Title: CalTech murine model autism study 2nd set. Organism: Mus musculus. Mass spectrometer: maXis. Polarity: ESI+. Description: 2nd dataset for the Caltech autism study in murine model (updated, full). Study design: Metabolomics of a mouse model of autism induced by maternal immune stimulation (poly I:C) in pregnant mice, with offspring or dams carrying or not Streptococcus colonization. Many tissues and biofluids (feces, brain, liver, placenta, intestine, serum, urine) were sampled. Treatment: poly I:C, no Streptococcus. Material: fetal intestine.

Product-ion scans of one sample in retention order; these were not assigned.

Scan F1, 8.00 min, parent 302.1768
strong (>30%): 125.000 154.944 172.960 184.070 214.992 240.098 281.803 291.170 292.147
medium (5-30%): 83.086 86.097 88.038 115.064 118.923 142.847 162.943 177.952 180.043 190.916 195.966 198.968 229.978 242.030 247.063 259.262 282.339 286.338 289.926 290.908 293.178 300.179

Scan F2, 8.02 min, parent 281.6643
strong (>30%): 88.038 136.933 190.956
medium (5-30%): 95.088 106.047 107.052 125.002 135.118 153.967 154.926 160.209 161.195 172.950 181.026 182.087 184.076 192.961 205.127 227.181 228.981 229.986 240.102 240.902 246.992 263.148 267.249

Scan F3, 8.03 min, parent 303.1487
strong (>30%): 88.039 118.922 136.931 154.942 172.953 190.964 210.970 228.979 240.102 270.147 279.151 292.146
medium (5-30%): 106.049 111.111 131.004 162.004 184.072 210.901 246.991 251.997 269.805 269.828 269.879 280.154 283.100 283.138 288.155 290.883 291.897 298.002 299.678 301.148

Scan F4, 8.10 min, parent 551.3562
strong (>30%): 551.358
medium (5-30%): 341.308 461.267 548.302
weak (<5%): 127.041 128.032 140.071 171.065 176.992 184.076 186.086 207.999 214.120 233.153 311.232 313.034 321.942 330.967 342.303 391.440 421.181 421.218 423.786 443.252 446.246 462.275 465.255 484.247 515.699 523.797 526.998 537.995 548.250 548.385 549.301 549.372

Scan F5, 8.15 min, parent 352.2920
strong (>30%): 184.073 264.275
medium (5-30%): 86.096 165.091 172.009 185.080 190.964 208.198 233.074 256.264 264.223 265.272 311.040 322.253 332.129 343.287 343.789
weak (<5%): 95.085 109.098 166.061 181.048 186.074 195.151 228.128 239.234 266.267 291.134 311.225 315.257 333.121 339.651 342.125 343.774 349.316 350.219 350.309

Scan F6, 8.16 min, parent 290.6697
strong (>30%): 85.105 125.001 139.140 154.942 166.136 175.080 180.954 181.952 184.053 190.966 196.959 214.941 228.984 241.101 250.183 255.998 257.970 258.041 267.274 274.005 274.984 286.004
medium (5-30%): 203.955

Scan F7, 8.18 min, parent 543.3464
strong (>30%): 104.107 487.281 543.346
medium (5-30%): 86.096 146.982 184.074 198.967 341.307 477.235 488.281 506.287 506.362 513.810
weak (<5%): 105.111 154.944 162.947 180.961 216.981 240.104 322.962 373.199 496.237 507.367 524.359

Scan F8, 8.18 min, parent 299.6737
strong (>30%): 184.074 291.174 299.675
medium (5-30%): 86.039 104.109 112.117 112.989 116.989 131.003 139.033 149.133 155.176 158.039 167.043 180.958 184.148 210.970 216.983 225.226 228.979 240.106 258.050 258.259 272.986 281.885 282.177 285.075 289.978 290.886 290.920 291.260 292.750 295.102

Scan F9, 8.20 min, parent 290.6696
strong (>30%): 85.101 95.007 95.086 102.059 146.979 149.013 158.039 168.038 168.136 171.002 175.115 184.076 185.078 185.948 187.026 195.067 202.938 239.122 240.100 281.906 284.750 288.906 289.034 289.095

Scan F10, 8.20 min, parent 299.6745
strong (>30%): 104.106 112.989 184.074 216.260 216.980 257.258 291.170 296.062 299.671
medium (5-30%): 118.922 135.929 173.141 175.040 180.959 182.991 186.922 198.967 199.953 208.879 236.832 240.106 240.944 253.105 254.962 255.210 258.266 276.176 281.857 283.105 284.027 290.171 290.879 291.242 292.229 293.869 294.273

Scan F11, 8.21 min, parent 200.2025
strong (>30%): 200.203
medium (5-30%): 84.081 154.121 180.115
weak (<5%): 111.118 114.973 128.950 131.999

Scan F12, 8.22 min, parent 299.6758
strong (>30%): 136.934 184.075 231.160 240.170 291.170 291.693 299.678
medium (5-30%): 81.068 118.919 134.103 162.950 175.036 192.788 198.975 216.974 217.985 218.106 228.963 243.081 255.211 256.217 258.240 290.718 290.886 296.915

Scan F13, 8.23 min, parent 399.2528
strong (>30%): 388.760 399.250
medium (5-30%): 85.030 89.060 97.064 104.110 149.095 176.989 184.054 184.074 186.980 210.046 222.051 235.070 256.005 263.127 267.130 271.162 276.055 276.926 295.157 298.315 311.194 313.213 343.000 343.910 347.168 357.653 358.832 371.269 371.753 380.275 385.750 389.261 396.230 397.200

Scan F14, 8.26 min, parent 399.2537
strong (>30%): 399.248
medium (5-30%): 86.033 86.095 88.073 121.078 125.022 159.078 184.023 184.072 194.032 199.045 214.915 228.918 264.129 278.899 295.171 298.311 324.087 331.212 334.790 336.895 339.218 377.741 378.754 379.726 380.273 381.221 385.039 387.248 388.250 389.264 389.772 390.230 390.747 397.203 397.311

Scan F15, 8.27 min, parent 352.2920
strong (>30%): 184.074 264.270
medium (5-30%): 86.094 185.078 212.116 265.271 291.166 308.916 343.285 344.291
weak (<5%): 86.058 87.095 129.071 131.082 147.063 175.152 196.141 232.972 241.106 256.260 259.007 274.265 275.079 283.977 285.171 308.169 309.077 315.250 315.963 327.655 333.941 343.114 349.223 350.272 350.308 350.335

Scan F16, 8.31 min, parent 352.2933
strong (>30%): 184.074 264.270
medium (5-30%): 241.246 265.271 343.282 343.790 344.292
weak (<5%): 75.026 86.093 129.055 135.112 149.136 161.124 168.080 175.123 186.081 190.995 223.222 225.102 225.145 227.909 229.078 233.190 239.235 244.213 264.223 272.825 290.899 307.107 312.133 314.301 329.951 339.728 343.740 350.174 350.307

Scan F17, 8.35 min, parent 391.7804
strong (>30%): 216.980 264.267 362.265 362.764 371.268 371.763 380.269
medium (5-30%): 121.101 158.916 161.062 162.947 167.034 167.090 170.980 180.960 182.996 198.964 229.079 243.213 261.895 274.249 274.271 301.128 335.165 338.982 341.171 344.206 362.159 363.763 371.997 373.254 378.145 380.776 381.274 383.333 389.761

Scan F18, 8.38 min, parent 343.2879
strong (>30%): 184.075
medium (5-30%): 83.085 109.100 123.116 136.935 137.133 162.134 163.075 175.154 186.994 193.194 215.179 219.901 240.223 240.272 241.123 249.995 254.946 255.226 258.039 261.069 264.270 268.938 276.919 285.907 296.674 298.236 298.261 300.301 304.148 304.684 328.236 329.652 341.170 341.230 341.270

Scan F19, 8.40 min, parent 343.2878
strong (>30%): 184.076 264.267 341.268
medium (5-30%): 117.957 140.982 145.032 158.938 176.951 192.911 202.950 204.038 225.100 234.968 240.274 242.018 242.288 255.214 256.224 259.858 263.946 263.987 265.273 284.946 286.850 293.035 298.259 310.167 314.206 316.918 320.187 324.235 326.065 327.234 333.800 341.227 343.289

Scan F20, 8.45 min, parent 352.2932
strong (>30%): 184.074 264.270
medium (5-30%): 85.105 95.080 125.000 184.043 184.209 185.078 216.139 265.275 331.301 343.289 343.791 344.293 350.184
weak (<5%): 83.086 86.097 109.100 110.080 159.977 183.838 191.145 203.976 239.239 246.914 247.244 255.189 258.276 264.232 312.174 322.192 327.116 330.928 332.313 332.810 346.120

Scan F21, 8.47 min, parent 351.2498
strong (>30%): 184.074 264.269 343.289 351.253
medium (5-30%): 86.097 216.117 239.233 264.225 265.268 343.231 343.753 344.287 349.172 349.252
weak (<5%): 85.103 124.997 125.135 152.096 185.077 191.048 192.890 194.192 224.942 256.260 258.752 263.903 291.183 293.952 303.947 306.765 307.277 311.162 331.191 340.191 341.265 349.700

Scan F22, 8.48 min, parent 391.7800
strong (>30%): 180.959 371.266 371.765 380.268
medium (5-30%): 104.109 115.075 150.012 151.002 180.940 184.070 194.000 198.967 199.001 216.992 237.227 258.007 258.044 258.091 264.271 271.962 285.959 307.099 313.204 348.740 348.947 356.975 362.261 364.932 365.263 371.715 372.258 380.767 381.271 381.774 389.260 389.790

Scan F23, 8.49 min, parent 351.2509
strong (>30%): 184.073 351.252
medium (5-30%): 264.269 265.273 343.289 349.250
weak (<5%): 85.085 85.103 109.062 117.894 125.002 125.124 164.084 166.065 184.034 185.053 211.148 225.174 240.240 245.176 256.261 264.201 274.944 275.089 311.093 313.188 322.179 322.263 327.276 337.167 343.205 343.790 344.289 344.662 347.792 349.179

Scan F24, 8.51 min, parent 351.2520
strong (>30%): 184.073 264.268 351.251
medium (5-30%): 343.282 343.789 349.178
weak (<5%): 99.117 104.111 124.971 124.997 138.052 149.129 155.181 176.925 185.076 222.226 224.175 232.997 241.883 256.207 260.896 265.239 265.273 267.149 277.146 305.191 312.219 331.175 332.191 343.180 344.290 344.795 348.755 349.246

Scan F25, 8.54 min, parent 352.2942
strong (>30%): 184.073 264.269 343.284
medium (5-30%): 86.096 125.001 185.078 239.236 256.262 265.278 331.306 343.787
weak (<5%): 95.085 107.086 124.923 131.946 133.973 141.166 153.087 156.180 158.902 189.137 192.189 196.133 212.940 213.006 240.246 250.792 299.055 315.190 322.267 332.302 333.305 334.315 342.378 344.288 344.802

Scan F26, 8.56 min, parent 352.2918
strong (>30%): 184.074 264.269 343.288
medium (5-30%): 125.000 151.101 262.998 265.277 271.053 283.216 331.314 343.789 344.277 344.297
weak (<5%): 102.091 107.086 107.970 121.104 134.071 146.912 166.986 184.145 194.923 199.225 201.929 203.172 223.224 235.100 251.098 263.932 265.868 310.153 320.687 320.909 330.099 334.667 350.714

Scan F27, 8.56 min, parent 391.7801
strong (>30%): 184.078 371.263 371.770 380.270
medium (5-30%): 81.069 162.948 198.970 216.982 221.155 239.235 246.856 250.856 252.152 252.848 258.042 261.156 264.273 285.259 294.853 298.024 321.031 343.230 349.000 359.392 362.267 362.763 363.255 369.160 371.958 372.262 380.735 380.768 381.652 382.773 389.247 389.275

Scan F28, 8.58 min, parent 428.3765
strong (>30%): 428.374
medium (5-30%): 85.029
weak (<5%): 86.033 143.103 144.102 152.050 162.112 166.005 169.024 184.072 226.842 259.016 267.268 288.131 293.181 296.939 298.174 311.013 311.284 335.110 360.269 362.699 369.307 370.092 373.221 381.764 382.738 386.259 389.762 394.276 395.789 398.225 405.494 406.746 413.268 426.276

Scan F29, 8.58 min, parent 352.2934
strong (>30%): 184.075 264.269
medium (5-30%): 125.004 256.270 265.273 343.284 343.788
weak (<5%): 83.084 86.097 87.098 95.083 104.112 175.033 185.080 186.079 189.981 221.024 226.131 231.020 239.240 240.932 255.889 266.242 278.093 280.265 288.945 291.226 308.935 315.147 318.017 320.201 327.018 328.830 333.292 344.294 349.328

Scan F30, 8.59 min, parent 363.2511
strong (>30%): 363.253
medium (5-30%): 105.067 149.025 184.074 185.193 199.125 216.135 237.032 274.110 275.200 287.166 290.139 293.301 296.156 303.030 307.156 339.224 343.083 347.194 361.257
weak (<5%): 117.135 186.079 192.987 292.871
